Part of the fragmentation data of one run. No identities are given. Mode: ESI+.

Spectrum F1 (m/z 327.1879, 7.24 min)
89.060 -> I=2
95.086 -> I=2
133.087 -> I=2
140.068 -> I=100
201.043 -> I=13
219.055 -> I=11

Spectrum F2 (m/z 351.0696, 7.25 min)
173.095 -> I=39
187.098 -> I=1
205.085 -> I=42
228.125 -> I=1
287.106 -> I=3
351.069 -> I=100

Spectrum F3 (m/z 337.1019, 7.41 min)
95.049 -> I=2
104.144 -> I=2
134.060 -> I=2
140.069 -> I=2
141.090 -> I=1
166.084 -> I=7
319.152 -> I=7
337.105 -> I=100

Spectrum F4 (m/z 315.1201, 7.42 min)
105.033 -> I=20
133.065 -> I=19
149.060 -> I=100

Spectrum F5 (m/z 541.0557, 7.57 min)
92.049 -> I=10
108.044 -> I=18
116.028 -> I=4
156.011 -> I=100
271.031 -> I=66

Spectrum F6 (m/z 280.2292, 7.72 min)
101.060 -> I=3
203.144 -> I=4
219.174 -> I=100
239.089 -> I=14

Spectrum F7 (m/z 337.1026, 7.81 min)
109.101 -> I=1
193.083 -> I=2
249.146 -> I=8
279.120 -> I=1
291.120 -> I=1
291.200 -> I=1
300.931 -> I=2
319.151 -> I=5
319.184 -> I=3
337.104 -> I=100

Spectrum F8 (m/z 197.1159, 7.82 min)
81.070 -> I=38
93.070 -> I=34
95.086 -> I=54
105.070 -> I=31
107.086 -> I=40
109.101 -> I=49
119.086 -> I=38
123.081 -> I=27
133.101 -> I=75
137.096 -> I=54
151.112 -> I=64
161.097 -> I=37
179.106 -> I=69
197.116 -> I=100

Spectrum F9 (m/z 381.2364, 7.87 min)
194.115 -> I=100
210.110 -> I=36

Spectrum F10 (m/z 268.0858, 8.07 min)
126.055 -> I=5
156.012 -> I=8
171.033 -> I=7
189.044 -> I=7
192.110 -> I=4
203.985 -> I=4
209.049 -> I=4
221.958 -> I=7
227.059 -> I=47
229.075 -> I=12
245.047 -> I=9
245.070 -> I=100
247.086 -> I=5
263.080 -> I=45

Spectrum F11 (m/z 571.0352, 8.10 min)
92.049 -> I=8
108.044 -> I=23
110.060 -> I=2
156.011 -> I=100
158.007 -> I=6
285.020 -> I=36
287.017 -> I=35

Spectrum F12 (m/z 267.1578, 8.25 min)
95.085 -> I=8
99.044 -> I=7
107.086 -> I=8
119.086 -> I=7
145.101 -> I=9
171.117 -> I=8
189.127 -> I=10
203.143 -> I=13
209.117 -> I=8
220.907 -> I=11
221.153 -> I=7
231.138 -> I=15
249.148 -> I=20
267.157 -> I=100

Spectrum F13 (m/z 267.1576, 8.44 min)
93.070 -> I=8
95.086 -> I=8
99.044 -> I=9
119.085 -> I=9
123.080 -> I=9
133.101 -> I=8
145.101 -> I=8
149.096 -> I=7
189.127 -> I=10
203.144 -> I=13
220.906 -> I=9
231.139 -> I=15
249.148 -> I=22
267.157 -> I=100

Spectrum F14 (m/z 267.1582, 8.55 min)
95.086 -> I=10
99.044 -> I=14
107.086 -> I=10
121.101 -> I=8
145.101 -> I=8
147.117 -> I=8
151.075 -> I=9
189.127 -> I=12
203.143 -> I=14
207.138 -> I=7
220.906 -> I=8
231.138 -> I=15
249.148 -> I=25
267.157 -> I=100

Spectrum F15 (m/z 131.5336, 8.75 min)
78.999 -> I=2
79.018 -> I=4
86.096 -> I=5
87.004 -> I=3
88.004 -> I=100
88.023 -> I=16
97.010 -> I=53
99.003 -> I=3
106.015 -> I=3
111.020 -> I=3
113.964 -> I=3
115.964 -> I=33
116.972 -> I=6
122.019 -> I=6

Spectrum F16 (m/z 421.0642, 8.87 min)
129.035 -> I=6
130.043 -> I=7
200.070 -> I=2
214.087 -> I=2
215.094 -> I=8
219.174 -> I=6
230.080 -> I=2
243.089 -> I=18
247.084 -> I=7
258.076 -> I=6
275.078 -> I=17
377.039 -> I=2
393.068 -> I=24
421.063 -> I=100

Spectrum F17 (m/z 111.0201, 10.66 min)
78.999 -> I=2
79.018 -> I=2
87.004 -> I=3
88.004 -> I=100
97.010 -> I=55
106.015 -> I=2

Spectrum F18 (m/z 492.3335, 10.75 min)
203.143 -> I=3
219.175 -> I=30
274.166 -> I=100
492.333 -> I=41

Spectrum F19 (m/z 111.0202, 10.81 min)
87.004 -> I=3
88.004 -> I=100
97.010 -> I=59
106.015 -> I=2

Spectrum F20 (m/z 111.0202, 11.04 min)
87.004 -> I=3
88.004 -> I=100
97.010 -> I=55
106.015 -> I=2

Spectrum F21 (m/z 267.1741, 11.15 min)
81.070 -> I=3
95.086 -> I=5
155.086 -> I=66
167.086 -> I=5
181.101 -> I=11
183.117 -> I=9
192.093 -> I=8
197.133 -> I=21
207.117 -> I=35
225.091 -> I=3
225.128 -> I=100
249.091 -> I=8
249.164 -> I=5
267.177 -> I=52

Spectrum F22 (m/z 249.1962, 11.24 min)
100.076 -> I=3
120.044 -> I=2
130.159 -> I=100
156.138 -> I=14
161.042 -> I=2
175.058 -> I=9
176.065 -> I=2
189.073 -> I=10
203.089 -> I=5
232.128 -> I=33
249.196 -> I=61

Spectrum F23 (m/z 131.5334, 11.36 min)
78.999 -> I=2
86.097 -> I=3
88.004 -> I=100
97.010 -> I=56
100.014 -> I=3
106.015 -> I=3
111.020 -> I=4
115.964 -> I=32
116.972 -> I=7

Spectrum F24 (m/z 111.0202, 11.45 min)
87.004 -> I=5
88.004 -> I=100
97.010 -> I=57
106.015 -> I=2

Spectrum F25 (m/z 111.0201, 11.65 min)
87.004 -> I=4
88.004 -> I=100
97.010 -> I=53
106.015 -> I=3

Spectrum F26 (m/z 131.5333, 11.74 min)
86.097 -> I=5
88.004 -> I=100
97.010 -> I=54
106.015 -> I=3
111.020 -> I=3
115.964 -> I=31
116.972 -> I=7

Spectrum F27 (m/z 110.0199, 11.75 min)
77.999 -> I=7
87.004 -> I=100
90.948 -> I=4
96.009 -> I=8

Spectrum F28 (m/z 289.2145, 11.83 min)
85.065 -> I=100
95.085 -> I=14
109.101 -> I=16
133.101 -> I=14
147.080 -> I=11
147.116 -> I=10
159.117 -> I=10
187.112 -> I=10
197.132 -> I=12
215.143 -> I=24
253.195 -> I=15
271.169 -> I=10
271.205 -> I=57
289.214 -> I=81

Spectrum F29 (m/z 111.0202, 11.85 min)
78.999 -> I=2
87.004 -> I=4
88.004 -> I=100
97.010 -> I=55
106.015 -> I=3

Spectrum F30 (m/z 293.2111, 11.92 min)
79.054 -> I=12
81.070 -> I=100
93.070 -> I=9
95.086 -> I=10
107.086 -> I=16
109.101 -> I=19
123.117 -> I=55
135.117 -> I=27
183.138 -> I=11
195.138 -> I=87
215.179 -> I=13
275.202 -> I=14
276.096 -> I=14
293.213 -> I=54

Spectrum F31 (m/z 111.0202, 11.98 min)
87.004 -> I=3
88.004 -> I=100
97.010 -> I=60
106.015 -> I=3

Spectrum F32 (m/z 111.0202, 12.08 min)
78.999 -> I=2
87.004 -> I=4
88.004 -> I=100
97.010 -> I=62
106.015 -> I=3

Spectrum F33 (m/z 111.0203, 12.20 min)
87.004 -> I=5
88.004 -> I=100
97.010 -> I=54
106.015 -> I=3

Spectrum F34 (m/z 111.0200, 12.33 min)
78.999 -> I=2
87.004 -> I=4
88.004 -> I=100
97.010 -> I=56
106.015 -> I=4

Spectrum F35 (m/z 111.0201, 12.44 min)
87.004 -> I=3
88.004 -> I=100
97.010 -> I=57
106.015 -> I=3

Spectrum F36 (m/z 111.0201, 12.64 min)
78.999 -> I=2
87.004 -> I=3
88.004 -> I=100
97.009 -> I=59
106.014 -> I=3

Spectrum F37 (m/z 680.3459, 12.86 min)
83.049 -> I=9
147.117 -> I=12
337.024 -> I=37
393.086 -> I=19
439.201 -> I=11
469.115 -> I=11
495.267 -> I=16
525.180 -> I=48
551.328 -> I=8
581.243 -> I=100
583.251 -> I=15
607.386 -> I=8
637.305 -> I=69
639.308 -> I=10

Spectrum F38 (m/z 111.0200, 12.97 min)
83.061 -> I=4
87.004 -> I=3
88.004 -> I=100
97.010 -> I=54
106.015 -> I=5

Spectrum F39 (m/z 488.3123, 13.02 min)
79.015 -> I=1
105.090 -> I=1
141.823 -> I=1
214.079 -> I=1
219.175 -> I=6
312.071 -> I=1
414.803 -> I=1
447.291 -> I=1
470.306 -> I=20
470.411 -> I=1
471.208 -> I=1
488.316 -> I=100

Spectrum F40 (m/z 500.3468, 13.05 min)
178.120 -> I=2
194.115 -> I=100
219.175 -> I=2
276.097 -> I=7
388.222 -> I=11
500.347 -> I=49

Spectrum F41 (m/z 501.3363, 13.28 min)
195.100 -> I=5
219.174 -> I=7
353.249 -> I=4
354.251 -> I=10
439.317 -> I=2
440.324 -> I=24
501.341 -> I=100

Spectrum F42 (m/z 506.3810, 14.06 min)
171.138 -> I=100
340.285 -> I=86
506.385 -> I=16

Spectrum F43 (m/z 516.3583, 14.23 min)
76.901 -> I=2
109.049 -> I=3
158.127 -> I=3
177.099 -> I=3
193.888 -> I=2
249.068 -> I=13
305.129 -> I=38
361.193 -> I=100
417.254 -> I=43
424.701 -> I=3
473.317 -> I=35
495.170 -> I=3

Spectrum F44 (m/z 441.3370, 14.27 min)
85.947 -> I=3
87.044 -> I=12
186.096 -> I=13
187.078 -> I=3
398.309 -> I=7
441.335 -> I=100

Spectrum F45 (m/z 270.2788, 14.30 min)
102.091 -> I=5
116.107 -> I=3
133.963 -> I=1
168.102 -> I=3
174.925 -> I=1
207.149 -> I=2
225.160 -> I=33
235.935 -> I=1
270.279 -> I=100

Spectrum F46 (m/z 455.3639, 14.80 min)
101.071 -> I=22
102.074 -> I=2
107.085 -> I=2
109.101 -> I=2
141.073 -> I=4
154.122 -> I=5
186.095 -> I=72
187.079 -> I=8
188.111 -> I=6
204.105 -> I=4
216.105 -> I=18
412.324 -> I=100

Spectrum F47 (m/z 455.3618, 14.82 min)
101.071 -> I=17
141.073 -> I=5
154.123 -> I=3
159.084 -> I=4
186.095 -> I=73
187.079 -> I=9
188.110 -> I=7
204.105 -> I=6
216.105 -> I=15
412.324 -> I=100

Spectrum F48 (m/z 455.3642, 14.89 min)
101.071 -> I=13
141.074 -> I=2
159.084 -> I=3
186.095 -> I=67
187.079 -> I=7
188.110 -> I=7
204.105 -> I=5
216.105 -> I=13
412.324 -> I=100

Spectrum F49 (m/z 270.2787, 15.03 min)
88.076 -> I=3
126.092 -> I=4
168.102 -> I=15
207.150 -> I=6
225.160 -> I=100
270.279 -> I=84

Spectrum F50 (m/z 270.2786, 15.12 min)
88.076 -> I=9
94.917 -> I=2
102.092 -> I=3
168.102 -> I=11
198.870 -> I=2
207.148 -> I=3
225.160 -> I=69
270.279 -> I=100

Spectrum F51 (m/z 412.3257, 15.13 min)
154.123 -> I=7
184.938 -> I=7
186.095 -> I=100
187.079 -> I=6
188.110 -> I=8
216.105 -> I=24
221.083 -> I=5
383.185 -> I=7
394.367 -> I=7
412.323 -> I=55

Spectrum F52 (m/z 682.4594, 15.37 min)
325.136 -> I=5
367.112 -> I=10
423.173 -> I=24
460.133 -> I=5
475.055 -> I=6
479.237 -> I=37
497.241 -> I=11
535.296 -> I=24
548.543 -> I=6
591.362 -> I=71
647.424 -> I=100
680.385 -> I=6

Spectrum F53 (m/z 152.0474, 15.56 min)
79.018 -> I=3
88.004 -> I=48
88.023 -> I=13
97.010 -> I=29
100.014 -> I=4
101.025 -> I=2
110.071 -> I=3
111.020 -> I=10
115.964 -> I=14
116.972 -> I=2
129.020 -> I=5
133.975 -> I=9
138.980 -> I=6
152.047 -> I=100

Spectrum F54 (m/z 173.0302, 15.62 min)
97.008 -> I=2
99.003 -> I=10
122.019 -> I=62
132.004 -> I=20
149.940 -> I=5
150.014 -> I=100
173.030 -> I=3

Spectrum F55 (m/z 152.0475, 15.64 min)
78.999 -> I=4
79.018 -> I=5
88.004 -> I=61
88.023 -> I=27
97.010 -> I=37
97.028 -> I=6
100.014 -> I=6
101.025 -> I=4
111.020 -> I=10
115.964 -> I=15
129.020 -> I=10
133.974 -> I=12
138.980 -> I=9
152.047 -> I=100

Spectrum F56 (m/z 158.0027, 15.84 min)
78.997 -> I=8
97.008 -> I=44
106.992 -> I=42
112.112 -> I=2
125.002 -> I=100
148.019 -> I=2

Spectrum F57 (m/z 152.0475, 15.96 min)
78.999 -> I=2
79.018 -> I=5
88.004 -> I=37
88.023 -> I=11
97.010 -> I=21
97.028 -> I=6
101.025 -> I=6
106.004 -> I=2
111.020 -> I=5
115.964 -> I=11
129.020 -> I=9
133.975 -> I=5
138.980 -> I=3
152.047 -> I=100

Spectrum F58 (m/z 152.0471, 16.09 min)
84.960 -> I=1
88.004 -> I=13
88.023 -> I=5
97.010 -> I=6
101.025 -> I=2
110.060 -> I=1
115.964 -> I=2
119.036 -> I=1
124.076 -> I=1
128.019 -> I=1
129.020 -> I=6
138.980 -> I=1
148.978 -> I=1
152.047 -> I=100

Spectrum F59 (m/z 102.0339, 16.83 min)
79.018 -> I=100
81.014 -> I=4
84.044 -> I=4
84.960 -> I=5
85.029 -> I=5
88.023 -> I=46
90.001 -> I=3
97.008 -> I=11
